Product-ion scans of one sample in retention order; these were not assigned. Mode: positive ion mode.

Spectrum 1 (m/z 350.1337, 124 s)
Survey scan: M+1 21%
```text
45.0315  7%
84.0511  7%
84.0614  20%
89.0563  7%
89.0630  7%
96.0525  7%
173.0700  7%
200.0777  7%
218.0947  100%
296.1124  7%
```

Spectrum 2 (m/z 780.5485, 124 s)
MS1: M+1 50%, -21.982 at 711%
```text
86.0937  3%
146.9819  2%
184.0764  17%
575.4937  5%
597.4733  7%
597.4905  3%
621.4051  3%
721.4655  14%
758.5846  13%
780.5389  100%
```

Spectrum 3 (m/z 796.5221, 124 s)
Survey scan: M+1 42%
```text
162.9530  5%
184.0669  10%
613.4615  5%
655.5494  5%
721.4730  10%
737.4166  29%
737.4739  25%
737.5159  10%
780.5271  10%
796.5159  100%
```

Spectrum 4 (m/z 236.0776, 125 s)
```text
56.0511  25%
72.0751  25%
88.0738  25%
90.0724  25%
103.0491  25%
105.0559  25%
147.0569  50%
165.0495  50%
165.0658  100%
188.1925  50%
```

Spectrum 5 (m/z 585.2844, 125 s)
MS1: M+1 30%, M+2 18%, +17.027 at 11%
```text
284.1714  17%
585.2909  100%
```

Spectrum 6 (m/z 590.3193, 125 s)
```text
104.1045  67%
531.2437  100%
```

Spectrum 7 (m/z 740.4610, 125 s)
```text
133.0845  20%
599.4878  60%
599.5084  40%
681.4350  40%
681.4680  60%
681.4864  100%
681.5084  60%
723.4786  40%
730.5032  40%
740.4534  60%
```

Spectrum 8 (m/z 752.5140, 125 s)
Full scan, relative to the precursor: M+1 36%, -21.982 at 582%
```text
361.2723  10%
363.2890  10%
392.2650  10%
569.4351  21%
569.4553  10%
611.5313  10%
693.4274  31%
693.4459  31%
693.4718  21%
752.5049  100%
```

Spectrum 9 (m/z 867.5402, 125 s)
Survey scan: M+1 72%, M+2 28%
```text
782.5541  100%
782.6249  32%
798.5199  32%
798.5477  32%
798.5953  21%
809.5571  11%
```

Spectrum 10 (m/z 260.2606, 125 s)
```text
57.0698  100%
83.0875  50%
84.0419  50%
144.0678  50%
212.1894  50%
212.2304  50%
```

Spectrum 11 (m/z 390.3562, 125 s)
```text
89.0629  6%
166.1108  6%
188.0786  6%
230.0751  6%
231.0759  6%
231.0972  6%
298.3069  26%
311.1552  13%
312.1425  100%
390.3521  38%
```

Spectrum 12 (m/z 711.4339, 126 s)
```text
162.9439  33%
184.0686  33%
528.4613  33%
652.4474  67%
652.4725  67%
652.4869  33%
711.4446  100%
```

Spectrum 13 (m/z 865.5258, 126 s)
```text
721.4949  20%
780.5302  100%
780.6126  40%
```

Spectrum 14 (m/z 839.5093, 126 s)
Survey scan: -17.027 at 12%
```text
571.4650  12%
754.5408  100%
781.5355  25%
839.5072  50%
```

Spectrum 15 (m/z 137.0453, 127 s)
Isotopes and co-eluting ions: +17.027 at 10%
```text
82.0380  100%
94.0441  100%
94.0496  50%
110.0365  50%
119.0371  50%
137.0414  100%
```

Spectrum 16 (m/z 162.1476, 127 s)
```text
41.0356  33%
41.0392  33%
43.0196  100%
45.0315  33%
88.0803  67%
97.0273  67%
116.0299  67%
117.0493  67%
134.0687  67%
145.0462  67%
```

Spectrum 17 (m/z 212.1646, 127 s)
```text
45.0296  6%
67.0503  6%
70.0636  17%
77.0333  6%
94.0591  12%
119.0555  12%
125.0679  100%
139.0938  12%
153.0694  12%
195.0707  23%
```

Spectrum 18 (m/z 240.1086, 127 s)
```text
45.0372  50%
55.0478  50%
68.0482  50%
96.0525  50%
98.9664  50%
107.0471  50%
134.0752  50%
136.0464  50%
140.0634  50%
187.0645  100%
```

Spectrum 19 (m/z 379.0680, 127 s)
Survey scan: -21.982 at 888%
```text
45.0315  13%
89.0576  26%
89.0643  13%
114.0314  13%
133.0862  13%
160.0387  13%
176.0703  26%
204.0045  100%
238.0251  51%
238.0467  13%
```

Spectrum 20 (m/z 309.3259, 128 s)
```text
81.0698  50%
128.0493  100%
174.0604  100%
177.1029  50%
```

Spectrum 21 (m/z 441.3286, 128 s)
```text
102.0913  50%
302.1884  50%
441.3267  100%
```

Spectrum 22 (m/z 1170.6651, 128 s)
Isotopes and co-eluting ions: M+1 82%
```text
695.4677  25%
754.4797  75%
754.5222  50%
754.5608  100%
754.5840  50%
1170.6642  74%
```

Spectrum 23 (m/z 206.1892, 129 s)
```text
58.9924  50%
58.9988  100%
86.9826  50%
91.0566  50%
100.0148  50%
107.0456  50%
145.0750  50%
```

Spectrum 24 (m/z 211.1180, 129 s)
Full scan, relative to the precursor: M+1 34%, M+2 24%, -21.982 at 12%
```text
81.0419  100%
109.1025  9%
122.0657  28%
123.0629  9%
127.0511  9%
139.0955  28%
139.1021  46%
153.0799  9%
165.1199  18%
211.1204  28%
```

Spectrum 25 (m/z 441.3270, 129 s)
```text
102.0828  100%
```

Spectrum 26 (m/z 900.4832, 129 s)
```text
742.4813  50%
900.4852  100%
```

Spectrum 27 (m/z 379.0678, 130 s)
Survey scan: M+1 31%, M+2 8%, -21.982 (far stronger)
```text
62.9831  13%
89.0550  13%
177.1067  13%
204.0106  100%
211.0225  13%
238.0294  83%
238.0511  26%
```

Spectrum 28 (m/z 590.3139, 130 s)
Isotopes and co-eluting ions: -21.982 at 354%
```text
104.1074  100%
379.0580  33%
531.2081  33%
531.2469  100%
531.2826  33%
590.3161  67%
```

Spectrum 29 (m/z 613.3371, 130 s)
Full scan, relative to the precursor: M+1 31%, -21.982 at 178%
```text
357.0699  12%
613.3362  100%
```

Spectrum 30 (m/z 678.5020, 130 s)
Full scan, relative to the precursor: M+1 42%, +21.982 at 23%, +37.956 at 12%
```text
184.0688  100%
678.4999  46%
```

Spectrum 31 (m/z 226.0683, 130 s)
```text
59.0463  50%
67.0526  50%
70.0578  50%
70.0660  100%
77.0346  50%
79.0518  50%
84.0420  50%
91.0512  50%
93.0669  50%
95.0827  100%
```

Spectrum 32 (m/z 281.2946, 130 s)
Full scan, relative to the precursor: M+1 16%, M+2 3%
```text
88.0184  6%
116.0465  6%
136.0611  11%
148.0213  3%
149.0197  3%
149.0746  3%
150.0197  3%
151.0283  3%
236.0758  3%
281.2958  100%
```

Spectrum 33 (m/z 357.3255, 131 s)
```text
89.0603  14%
181.0651  14%
182.0213  100%
198.0574  95%
239.0712  14%
251.1194  14%
263.0238  14%
281.2888  14%
284.2472  28%
357.3275  14%
```

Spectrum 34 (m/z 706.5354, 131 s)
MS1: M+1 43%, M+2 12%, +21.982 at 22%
```text
184.0726  100%
185.0730  6%
706.5289  55%
```

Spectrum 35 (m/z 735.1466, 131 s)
```text
184.0707  100%
185.0673  50%
186.0723  25%
186.0837  25%
379.0443  25%
379.0689  50%
560.0781  50%
560.1014  50%
667.4000  25%
```

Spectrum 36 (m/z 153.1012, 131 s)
```text
58.0656  100%
95.0648  50%
108.0569  50%
135.0630  100%
```

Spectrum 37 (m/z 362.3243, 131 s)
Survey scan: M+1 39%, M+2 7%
```text
198.0435  18%
270.2584  18%
270.2769  100%
270.2884  53%
314.2914  18%
362.3252  70%
```

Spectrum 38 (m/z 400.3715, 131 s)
```text
57.0337  9%
60.0788  9%
69.0674  9%
83.0837  9%
85.0278  100%
87.9630  9%
257.2421  9%
311.2843  26%
311.3140  9%
341.2556  18%
```

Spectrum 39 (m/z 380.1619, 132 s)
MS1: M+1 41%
```text
46.0652  100%
89.0536  16%
89.0642  32%
114.0374  16%
151.0939  16%
160.0315  32%
160.0439  79%
176.0683  32%
204.0025  16%
205.0032  32%
```

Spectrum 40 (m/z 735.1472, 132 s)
```text
184.0706  100%
184.0840  40%
185.0710  40%
186.0836  20%
379.0359  20%
379.0633  40%
385.0096  20%
560.0678  40%
560.0944  40%
735.1437  80%
```

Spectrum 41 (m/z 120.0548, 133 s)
```text
58.0657  100%
60.0450  100%
77.0383  100%
93.0452  100%
120.0511  100%
```

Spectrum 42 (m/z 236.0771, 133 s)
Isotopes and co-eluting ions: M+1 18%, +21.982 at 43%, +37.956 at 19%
```text
56.0500  9%
84.0395  9%
85.0525  9%
104.0472  9%
114.1230  9%
120.0373  19%
123.0411  19%
136.0546  28%
136.0611  19%
165.0604  100%
```

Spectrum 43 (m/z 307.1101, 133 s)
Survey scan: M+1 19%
```text
69.0417  18%
91.0512  88%
91.0620  18%
115.0149  18%
126.0284  18%
143.0578  18%
154.0324  35%
159.0908  18%
160.0440  18%
189.0687  100%
```

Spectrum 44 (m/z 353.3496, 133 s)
```text
87.0245  50%
92.0543  25%
114.0389  50%
115.0330  25%
160.0423  100%
161.0429  75%
176.0703  100%
177.0618  75%
189.0571  25%
189.0707  25%
```

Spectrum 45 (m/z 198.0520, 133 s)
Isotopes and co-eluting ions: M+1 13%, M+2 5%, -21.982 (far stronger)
```text
91.0526  100%
```

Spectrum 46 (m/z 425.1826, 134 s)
```text
59.0593  100%
133.0797  8%
160.0387  16%
176.0666  8%
208.0952  8%
217.0624  8%
232.0577  8%
311.1233  8%
335.1004  8%
367.1345  8%
```

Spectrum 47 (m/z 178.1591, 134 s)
```text
44.0477  33%
74.0581  33%
85.0291  33%
91.0579  100%
118.0685  33%
119.0569  33%
121.0848  67%
136.1102  33%
136.1233  33%
163.1323  33%
```

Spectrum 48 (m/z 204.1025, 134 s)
```text
55.0540  100%
70.0671  67%
84.0394  67%
85.0265  67%
98.0945  67%
103.9669  67%
131.0690  100%
132.0393  67%
133.0439  100%
158.0820  100%
```

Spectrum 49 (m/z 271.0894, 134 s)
```text
57.0698  50%
71.0764  50%
71.0894  100%
148.0862  50%
```

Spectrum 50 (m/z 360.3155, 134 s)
```text
88.0223  100%
142.1565  100%
172.1652  100%
184.0210  100%
200.1591  100%
202.1741  100%
257.2397  100%
```

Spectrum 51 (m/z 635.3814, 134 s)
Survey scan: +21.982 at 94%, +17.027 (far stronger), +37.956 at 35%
```text
89.0576  67%
133.0828  100%
184.0648  33%
184.0763  33%
522.3192  33%
635.3891  67%
```

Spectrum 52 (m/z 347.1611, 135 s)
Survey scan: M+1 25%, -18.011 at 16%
```text
97.0120  100%
109.0965  100%
110.1042  100%
205.9741  100%
212.1138  100%
212.1240  100%
244.1296  100%
244.1493  100%
244.1757  100%
347.1657  100%
```

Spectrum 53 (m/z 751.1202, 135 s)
```text
184.0725  12%
362.2877  12%
379.0632  12%
387.2960  12%
388.2894  12%
395.0500  48%
576.0429  12%
576.0631  12%
610.5374  24%
751.1212  100%
```

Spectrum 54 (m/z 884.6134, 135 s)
```text
184.0668  33%
783.5641  67%
799.4885  33%
799.5402  100%
799.5958  33%
881.7843  33%
```

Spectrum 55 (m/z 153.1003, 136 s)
```text
58.0646  100%
67.0434  50%
80.0557  50%
84.0807  50%
96.0704  50%
107.0471  50%
108.0468  50%
```

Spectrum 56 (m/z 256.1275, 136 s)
```text
45.0325  50%
46.0605  50%
57.0667  50%
70.0589  50%
122.0968  50%
124.0830  100%
228.0889  50%
```

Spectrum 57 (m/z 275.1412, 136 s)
```text
81.0698  50%
85.1004  50%
116.0526  50%
172.1248  50%
213.2472  100%
```

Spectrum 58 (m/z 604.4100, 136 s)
```text
270.3024  100%
544.3241  50%
```

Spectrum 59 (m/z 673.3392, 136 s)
```text
184.0746  33%
604.5217  16%
604.5562  16%
673.3305  100%
```

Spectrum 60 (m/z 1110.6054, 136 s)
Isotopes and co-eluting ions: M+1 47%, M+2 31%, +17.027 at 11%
```text
1107.1056  25%
1110.6150  100%
```

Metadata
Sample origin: Homo sapiens
Instrument: ABI Sciex 6600 TripleTOF
Genotype: circLARP2 knockout
Strain: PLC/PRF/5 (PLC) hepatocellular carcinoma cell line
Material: Cultured cells
Sample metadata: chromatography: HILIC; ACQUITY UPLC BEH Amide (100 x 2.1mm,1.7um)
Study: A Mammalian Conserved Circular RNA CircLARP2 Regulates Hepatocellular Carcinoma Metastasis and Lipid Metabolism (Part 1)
